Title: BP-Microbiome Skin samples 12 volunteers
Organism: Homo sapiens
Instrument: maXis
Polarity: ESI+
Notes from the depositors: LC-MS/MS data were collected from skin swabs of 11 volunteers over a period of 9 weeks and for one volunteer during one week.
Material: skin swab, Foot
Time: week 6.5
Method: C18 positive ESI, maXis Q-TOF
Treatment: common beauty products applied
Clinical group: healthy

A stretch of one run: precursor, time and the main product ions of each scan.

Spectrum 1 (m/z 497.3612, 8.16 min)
[87.0520, 46]; [107.0829, 52]; [145.0938, 47]; [147.0712, 50]; [227.8439, 57]; [381.2719, 80]
[382.2734, 49]; [386.1139, 59]; [452.8088, 48]; [497.3637, 100]

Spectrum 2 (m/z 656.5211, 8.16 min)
[149.0960, 19]; [177.1063, 34]; [184.8886, 20]; [343.1830, 20]; [464.9280, 26]; [466.3350, 19]
[595.3060, 23]; [640.5157, 35]; [654.8723, 23]; [656.5289, 100]

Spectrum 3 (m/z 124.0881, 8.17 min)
[123.0892, 31]; [124.0866, 100]

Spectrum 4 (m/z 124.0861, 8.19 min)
[108.0601, 38]; [124.0880, 100]

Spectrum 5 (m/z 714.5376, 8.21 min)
[211.2400, 58]; [281.1510, 56]; [283.0308, 62]; [346.7943, 55]; [355.0652, 57]; [413.1861, 58]
[445.2811, 66]; [663.4982, 58]; [712.5373, 70]; [714.5292, 100]

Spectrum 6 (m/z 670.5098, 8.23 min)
[145.1226, 29]; [171.1778, 27]; [184.8860, 28]; [189.1651, 30]; [227.1293, 26]; [231.0630, 28]
[264.0333, 30]; [309.2253, 41]; [358.7043, 34]; [670.5107, 100]

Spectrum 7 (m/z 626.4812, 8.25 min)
[89.0630, 23]; [127.1450, 29]; [151.1078, 21]; [227.1274, 22]; [240.1189, 22]; [299.2945, 24]
[371.2214, 22]; [480.3917, 22]; [623.1555, 20]; [626.4872, 100]

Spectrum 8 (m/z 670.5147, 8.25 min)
[133.0835, 41]; [137.0945, 39]; [227.1274, 37]; [227.9550, 39]; [313.2832, 41]; [389.2573, 39]
[416.2590, 41]; [506.3333, 39]; [667.5522, 41]; [670.5168, 100]

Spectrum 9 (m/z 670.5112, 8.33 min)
[191.1443, 68]; [197.1493, 50]; [213.1088, 64]; [234.1646, 50]; [338.7304, 58]; [444.2370, 62]
[469.3535, 93]; [517.1415, 71]; [639.4401, 52]; [670.5068, 100]

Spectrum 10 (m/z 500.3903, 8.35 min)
[98.1027, 62]; [182.8938, 60]; [188.0130, 68]; [207.0999, 57]; [209.1217, 100]; [243.1193, 59]
[317.3178, 67]; [336.8635, 63]; [497.4106, 80]; [498.3529, 59]

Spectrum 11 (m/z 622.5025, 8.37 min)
[101.0785, 26]; [109.0628, 17]; [133.0973, 16]; [200.9442, 17]; [337.8824, 15]; [416.7095, 18]
[547.4094, 16]; [557.3424, 16]; [620.7364, 16]; [622.5076, 100]

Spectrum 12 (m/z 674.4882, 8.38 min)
[183.1010, 74]; [245.1446, 82]; [250.1248, 77]; [301.0616, 70]; [469.1301, 68]; [469.3239, 100]
[469.3540, 71]; [574.7233, 91]; [612.5369, 90]; [641.5316, 83]

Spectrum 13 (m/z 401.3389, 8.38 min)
[125.0978, 9]; [135.1185, 9]; [231.1657, 9]; [257.2024, 13]; [291.2696, 11]; [365.3195, 10]
[383.3313, 9]; [383.3923, 9]; [392.2555, 9]; [401.3414, 100]

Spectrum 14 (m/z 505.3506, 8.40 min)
[106.0343, 14]; [110.1095, 13]; [127.1181, 17]; [184.8941, 17]; [234.2255, 13]; [326.6529, 15]
[359.1939, 15]; [453.7993, 15]; [489.8022, 16]; [505.3503, 100]

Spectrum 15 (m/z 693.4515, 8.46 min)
[211.0943, 7]; [227.1241, 7]; [437.2115, 9]; [505.3501, 14]; [506.3470, 5]; [690.4448, 8]
[691.4336, 13]; [691.4479, 6]; [691.5085, 11]; [693.4573, 100]

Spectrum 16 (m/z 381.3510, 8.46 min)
[95.0849, 52]; [116.1177, 52]; [139.0074, 52]; [159.1190, 100]; [159.1466, 43]; [175.1093, 53]
[247.2405, 45]; [347.7907, 49]; [352.8846, 55]; [378.9753, 43]

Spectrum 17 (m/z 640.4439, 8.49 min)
[85.1061, 59]; [101.0583, 59]; [113.1325, 53]; [131.1047, 58]; [174.0297, 58]; [183.1061, 67]
[478.7542, 67]; [629.4464, 100]; [631.9194, 85]; [638.4621, 98]

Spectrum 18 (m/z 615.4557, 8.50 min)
[89.0648, 34]; [133.0858, 38]; [203.1452, 34]; [321.2570, 39]; [355.7959, 42]; [606.9418, 66]
[607.4385, 34]; [607.9495, 37]; [609.4084, 55]; [615.4572, 100]

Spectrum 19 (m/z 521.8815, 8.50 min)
[77.9057, 32]; [115.1128, 50]; [173.1534, 100]; [183.1116, 34]; [199.0014, 28]; [214.1536, 50]
[233.1709, 28]; [261.2110, 36]; [311.2891, 41]; [513.8691, 31]

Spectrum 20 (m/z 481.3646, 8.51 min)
[127.1449, 27]; [165.9232, 31]; [171.1127, 27]; [175.1093, 26]; [177.0957, 28]; [269.1453, 27]
[311.3192, 34]; [440.2445, 27]; [445.3941, 29]; [481.3635, 100]

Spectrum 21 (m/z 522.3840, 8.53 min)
[99.0818, 92]; [173.1539, 60]; [185.1369, 62]; [231.2034, 57]; [233.1812, 57]; [272.1937, 51]
[347.2796, 54]; [381.3372, 100]; [466.3355, 51]; [485.3386, 51]

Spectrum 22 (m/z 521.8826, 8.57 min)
[82.9887, 63]; [163.1568, 100]; [174.1616, 67]; [185.1351, 67]; [214.1541, 79]; [269.7169, 74]
[272.1990, 72]; [279.8895, 73]; [330.2381, 73]; [351.1695, 68]

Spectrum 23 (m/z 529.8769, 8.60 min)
[89.0592, 39]; [133.0877, 100]; [158.9612, 47]; [177.1144, 40]; [243.1486, 58]; [395.2300, 44]
[519.3852, 51]; [519.8906, 37]; [521.3683, 37]; [529.8748, 71]

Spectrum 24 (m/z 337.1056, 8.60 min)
[151.0175, 86]; [159.9704, 70]; [162.9079, 95]; [218.8750, 100]; [222.0717, 23]; [266.1891, 96]
[310.8987, 36]; [319.2935, 80]; [335.2165, 54]

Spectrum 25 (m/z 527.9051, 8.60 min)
[117.0933, 44]; [177.1091, 46]; [221.1395, 46]; [243.1504, 46]; [264.2014, 46]; [341.4032, 52]
[518.8831, 72]; [521.3586, 100]; [521.8683, 46]; [527.9025, 52]

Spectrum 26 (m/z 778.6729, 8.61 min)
[95.0823, 50]; [133.0858, 49]; [253.2281, 55]; [283.2601, 100]; [295.2296, 55]; [319.9190, 53]
[456.3058, 49]; [663.7956, 49]; [710.7079, 53]; [775.5577, 52]

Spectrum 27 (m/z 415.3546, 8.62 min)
[95.0841, 28]; [149.1372, 28]; [156.0917, 33]; [162.9026, 29]; [190.9078, 29]; [245.1878, 31]
[310.8491, 34]; [381.8015, 29]; [413.2610, 54]; [415.3531, 100]

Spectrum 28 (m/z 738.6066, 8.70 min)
[133.0902, 36]; [145.1233, 100]; [145.1399, 51]; [171.1412, 30]; [217.1813, 30]; [283.2545, 32]
[302.9438, 32]; [361.2876, 31]; [505.4042, 33]; [738.6075, 30]

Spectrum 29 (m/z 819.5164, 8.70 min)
[90.8673, 46]; [175.0986, 47]; [177.1141, 47]; [309.1794, 41]; [336.0244, 42]; [427.8650, 53]
[430.8308, 40]; [480.0033, 46]; [816.6458, 55]; [817.6428, 100]

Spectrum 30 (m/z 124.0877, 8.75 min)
[124.0328, 18]; [124.0869, 100]; [124.1192, 17]; [124.5093, 11]

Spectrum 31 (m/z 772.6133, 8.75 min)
[104.0803, 54]; [115.0768, 41]; [137.0781, 43]; [195.7951, 59]; [233.1710, 51]; [307.1488, 52]
[327.9728, 40]; [339.7264, 69]; [604.9341, 43]; [772.6210, 100]

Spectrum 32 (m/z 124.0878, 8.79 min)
[76.6789, 11]; [124.0854, 100]

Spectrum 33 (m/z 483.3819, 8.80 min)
[97.0756, 55]; [165.1662, 51]; [171.1024, 42]; [221.1927, 54]; [311.1650, 46]; [373.2119, 52]
[464.3883, 46]; [480.3612, 47]; [481.3595, 55]; [483.3811, 100]

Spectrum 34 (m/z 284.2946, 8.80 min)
[84.0804, 30]; [213.1163, 27]; [217.1165, 30]; [238.8757, 28]; [240.1556, 28]; [254.9230, 28]
[260.8929, 28]; [261.8883, 32]; [281.9046, 40]; [284.2914, 100]

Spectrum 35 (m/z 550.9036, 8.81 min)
[115.1146, 100]; [155.1741, 51]; [174.1503, 50]; [229.1118, 58]; [231.1958, 57]; [296.2856, 51]
[381.2968, 56]; [394.7870, 55]; [540.4124, 48]; [549.3856, 53]

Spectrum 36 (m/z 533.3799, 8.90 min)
[163.1132, 24]; [182.8936, 24]; [215.0300, 26]; [218.8775, 26]; [262.8712, 22]; [280.2579, 21]
[282.0279, 29]; [342.7739, 22]; [487.7431, 37]; [533.3804, 100]

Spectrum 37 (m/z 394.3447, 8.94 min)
[134.1105, 13]; [149.0233, 13]; [184.8833, 12]; [190.9053, 16]; [226.9446, 11]; [247.9162, 12]
[322.2546, 12]; [326.8936, 19]; [378.8400, 15]; [394.3451, 100]

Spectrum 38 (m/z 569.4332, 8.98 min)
[81.0293, 58]; [133.0171, 63]; [173.1534, 100]; [191.1638, 51]; [214.1521, 64]; [227.9553, 73]
[231.1980, 53]; [301.2205, 58]; [328.3405, 55]; [429.2825, 52]

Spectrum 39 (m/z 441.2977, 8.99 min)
[184.8972, 22]; [191.1777, 20]; [262.9012, 17]; [281.0848, 17]; [306.9055, 20]; [390.7144, 17]
[403.3140, 27]; [425.3781, 21]; [439.3326, 20]; [441.3038, 100]

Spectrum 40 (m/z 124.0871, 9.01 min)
[123.0950, 28]; [123.1179, 11]; [123.9626, 11]; [124.0173, 9]; [124.0372, 14]; [124.0864, 100]
[124.1657, 3]

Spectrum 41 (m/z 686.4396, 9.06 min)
[115.0747, 8]; [117.0945, 10]; [118.0883, 9]; [133.0858, 9]; [157.1243, 9]; [417.0787, 9]
[542.4947, 9]; [546.6297, 8]; [684.1474, 12]; [686.4377, 100]

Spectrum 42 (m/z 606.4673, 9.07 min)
[101.0978, 76]; [117.0961, 70]; [173.1560, 100]; [207.1772, 58]; [269.2444, 75]; [272.2002, 69]
[298.7408, 77]; [441.2996, 55]; [598.9612, 62]; [606.4677, 79]

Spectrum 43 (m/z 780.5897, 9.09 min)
[115.1136, 100]; [117.0923, 99]; [173.1551, 49]; [214.1508, 48]; [269.7262, 43]; [283.2682, 73]
[302.2249, 45]; [330.2376, 40]; [442.3286, 42]; [780.5977, 82]

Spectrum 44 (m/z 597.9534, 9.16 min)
[115.1104, 89]; [159.1466, 34]; [173.1536, 55]; [184.8850, 49]; [214.1534, 100]; [231.1945, 44]
[232.1763, 34]; [269.7196, 53]; [311.2174, 38]; [424.3404, 40]

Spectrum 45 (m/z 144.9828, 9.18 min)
[88.0806, 37]; [103.9556, 25]; [113.1252, 23]; [121.9676, 100]; [122.9722, 22]; [129.0280, 21]
[133.9700, 21]; [139.9745, 10]; [144.9802, 92]

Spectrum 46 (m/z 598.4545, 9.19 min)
[93.9612, 52]; [115.1129, 52]; [173.1553, 58]; [206.9767, 46]; [214.1535, 50]; [269.7265, 53]
[339.2572, 55]; [428.7331, 46]; [595.4559, 50]; [598.4523, 100]

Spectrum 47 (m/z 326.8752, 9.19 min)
[90.9772, 73]; [158.9647, 100]; [171.9849, 37]; [198.1413, 47]; [235.8924, 34]; [256.8946, 35]
[261.9021, 36]; [265.1745, 43]; [285.2790, 36]; [308.8440, 34]

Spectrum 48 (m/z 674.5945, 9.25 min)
[107.0829, 40]; [110.1032, 34]; [161.1289, 37]; [232.9038, 34]; [269.2501, 52]; [281.2468, 100]
[283.2623, 37]; [295.2567, 52]; [297.2802, 42]; [338.8511, 39]

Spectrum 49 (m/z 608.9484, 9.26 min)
[90.9792, 47]; [169.1163, 47]; [214.1537, 68]; [240.8956, 50]; [256.2389, 44]; [284.8079, 44]
[296.8986, 40]; [330.2267, 47]; [369.3659, 49]; [607.4301, 100]

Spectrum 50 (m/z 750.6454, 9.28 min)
[177.1137, 24]; [255.2312, 62]; [283.2626, 100]; [284.2637, 22]; [284.3200, 24]; [324.7910, 26]
[503.3118, 23]; [644.7379, 26]; [748.6761, 30]; [750.6479, 46]

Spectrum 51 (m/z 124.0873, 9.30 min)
[123.0926, 21]; [123.9621, 21]; [124.0351, 18]; [124.0874, 100]; [124.1154, 25]

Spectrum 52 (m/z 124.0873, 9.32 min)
[83.0605, 17]; [124.0858, 100]

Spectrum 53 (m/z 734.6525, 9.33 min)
[117.0903, 24]; [132.0765, 29]; [177.1384, 27]; [213.1458, 23]; [283.2655, 100]; [284.2672, 25]
[311.2917, 45]; [400.3372, 25]; [419.7061, 23]; [734.6508, 44]

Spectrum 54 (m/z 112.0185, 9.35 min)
[88.0043, 100]; [88.9992, 80]; [97.0091, 88]; [110.0157, 94]

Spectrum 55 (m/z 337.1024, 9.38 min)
[109.0565, 29]; [162.9052, 27]; [163.1083, 36]; [165.1329, 10]; [173.0190, 32]; [213.1512, 4]
[280.8909, 43]; [300.8681, 10]; [319.2790, 48]; [337.1046, 100]

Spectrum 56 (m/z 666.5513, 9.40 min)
[171.1394, 100]; [231.2020, 42]; [257.8293, 60]; [262.1985, 45]; [296.8644, 42]; [374.1803, 43]
[526.8522, 41]; [664.5483, 47]; [665.0301, 43]; [666.5482, 85]

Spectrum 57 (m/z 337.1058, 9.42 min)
[90.9754, 18]; [190.9080, 25]; [218.8984, 18]; [269.8405, 21]; [274.9621, 11]; [290.8905, 18]
[300.7993, 11]; [335.2818, 28]; [337.1041, 100]

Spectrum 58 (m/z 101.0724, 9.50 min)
[101.0699, 100]

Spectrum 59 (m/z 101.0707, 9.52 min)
[100.0875, 31]; [100.5096, 44]; [101.0699, 100]; [101.1143, 44]

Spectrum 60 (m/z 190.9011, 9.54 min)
[98.1204, 29]; [104.0073, 40]; [167.9653, 51]; [190.8997, 100]

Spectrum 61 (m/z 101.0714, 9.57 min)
[83.0629, 56]; [101.0706, 100]

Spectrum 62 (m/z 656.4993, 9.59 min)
[101.0925, 44]; [115.1110, 46]; [173.1529, 100]; [214.1576, 47]; [249.2109, 41]; [255.1616, 53]
[290.2165, 52]; [350.8081, 49]; [365.2935, 45]; [653.4833, 42]

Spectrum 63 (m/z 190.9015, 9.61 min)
[123.9443, 100]; [145.9884, 100]

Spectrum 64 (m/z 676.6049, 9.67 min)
[97.0973, 53]; [115.1196, 54]; [269.2454, 68]; [283.2648, 100]; [283.3054, 68]; [284.2645, 98]
[342.7749, 50]; [548.6382, 53]; [674.4904, 66]; [674.7864, 52]

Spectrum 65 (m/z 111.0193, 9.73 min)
[74.9515, 62]; [97.0070, 71]; [98.0062, 100]; [101.1143, 13]; [106.0155, 83]

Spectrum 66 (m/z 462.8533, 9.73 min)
[82.9865, 34]; [90.9754, 88]; [158.9615, 84]; [162.9098, 40]; [183.2085, 36]; [190.9794, 44]
[226.9476, 100]; [233.0283, 34]; [296.8610, 37]; [447.3810, 42]

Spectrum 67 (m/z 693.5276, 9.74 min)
[83.0501, 56]; [117.0970, 59]; [173.1507, 100]; [231.1916, 52]; [243.1720, 53]; [256.2421, 56]
[317.8705, 56]; [397.2836, 52]; [556.7648, 64]; [685.0146, 58]

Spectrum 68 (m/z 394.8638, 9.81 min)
[80.9458, 23]; [90.9756, 100]; [135.0052, 35]; [156.9871, 19]; [158.9652, 46]; [190.9711, 27]
[226.9486, 47]; [322.2733, 20]; [378.3408, 23]; [379.3352, 20]

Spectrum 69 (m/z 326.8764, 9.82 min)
[90.9784, 100]; [158.9632, 64]; [188.9054, 16]; [190.1424, 22]; [216.9234, 19]; [235.9415, 19]
[256.9554, 21]; [262.8909, 17]; [281.8947, 38]; [286.9033, 17]

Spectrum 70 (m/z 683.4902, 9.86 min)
[117.0901, 100]; [186.1315, 56]; [214.1508, 59]; [223.0651, 66]; [224.1620, 59]; [226.9467, 57]
[228.9555, 56]; [247.1686, 77]; [270.9781, 59]; [272.1902, 56]

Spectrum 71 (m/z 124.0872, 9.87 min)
[83.0592, 4]; [124.0872, 100]

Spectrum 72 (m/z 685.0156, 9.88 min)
[115.1202, 39]; [214.1567, 70]; [226.9490, 100]; [252.8796, 37]; [269.7165, 37]; [279.2376, 40]
[302.2215, 43]; [321.7848, 40]; [420.8832, 45]; [681.5656, 50]

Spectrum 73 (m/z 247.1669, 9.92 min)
[92.0137, 43]; [123.8779, 38]; [124.0876, 100]; [125.0912, 40]; [129.0643, 21]; [148.0856, 26]
[165.1139, 42]; [189.1105, 38]; [206.1415, 57]; [247.1691, 55]

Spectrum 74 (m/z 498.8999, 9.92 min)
[158.9654, 14]; [184.8888, 14]; [226.9517, 100]; [227.9534, 16]; [234.8863, 13]; [252.8802, 12]
[306.9016, 14]; [362.9277, 62]; [430.9095, 16]; [497.3843, 12]

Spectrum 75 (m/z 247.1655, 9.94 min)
[89.9827, 33]; [98.0692, 28]; [124.0870, 80]; [124.1081, 49]; [125.0400, 35]; [125.0929, 28]
[148.0808, 29]; [165.1177, 39]; [230.1484, 27]; [247.1634, 100]

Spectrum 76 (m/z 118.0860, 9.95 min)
[100.9545, 14]; [115.9828, 13]; [118.0883, 100]

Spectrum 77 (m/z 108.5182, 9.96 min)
[88.0067, 5]; [88.0244, 4]; [97.0091, 11]; [97.0291, 5]; [98.0138, 100]; [100.0135, 5]
[100.0364, 6]; [105.0763, 5]; [106.0137, 9]; [106.0362, 4]

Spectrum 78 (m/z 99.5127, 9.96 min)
[76.9329, 14]; [79.0173, 23]; [83.9346, 7]; [88.0049, 22]; [88.0235, 100]; [89.0056, 9]
[89.0234, 7]; [97.0098, 74]; [97.0277, 22]; [98.0087, 27]

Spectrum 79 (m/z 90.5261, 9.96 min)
[79.0176, 49]; [88.0233, 100]; [89.0047, 2]

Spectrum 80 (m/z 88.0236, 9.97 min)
[74.9393, 50]; [76.9332, 43]; [79.0194, 56]; [88.0226, 100]

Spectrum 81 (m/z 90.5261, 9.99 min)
[79.0183, 39]; [81.9379, 13]; [87.8719, 5]; [88.0037, 13]; [88.0236, 100]; [89.0029, 16]

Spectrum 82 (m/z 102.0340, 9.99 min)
[79.0202, 23]; [79.0381, 6]; [84.9632, 7]; [88.0238, 100]; [90.0242, 7]; [94.0480, 8]
[96.9522, 6]; [97.0285, 54]; [98.0318, 7]; [100.0314, 23]

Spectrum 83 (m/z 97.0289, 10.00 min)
[78.0005, 49]; [86.0072, 72]; [87.0052, 100]; [88.9616, 32]

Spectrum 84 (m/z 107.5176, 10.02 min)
[86.0084, 100]; [87.0056, 80]; [88.9501, 51]; [88.9879, 58]; [89.9600, 73]; [90.9497, 90]
[94.1174, 77]; [95.0144, 98]; [97.0149, 52]; [104.0194, 77]
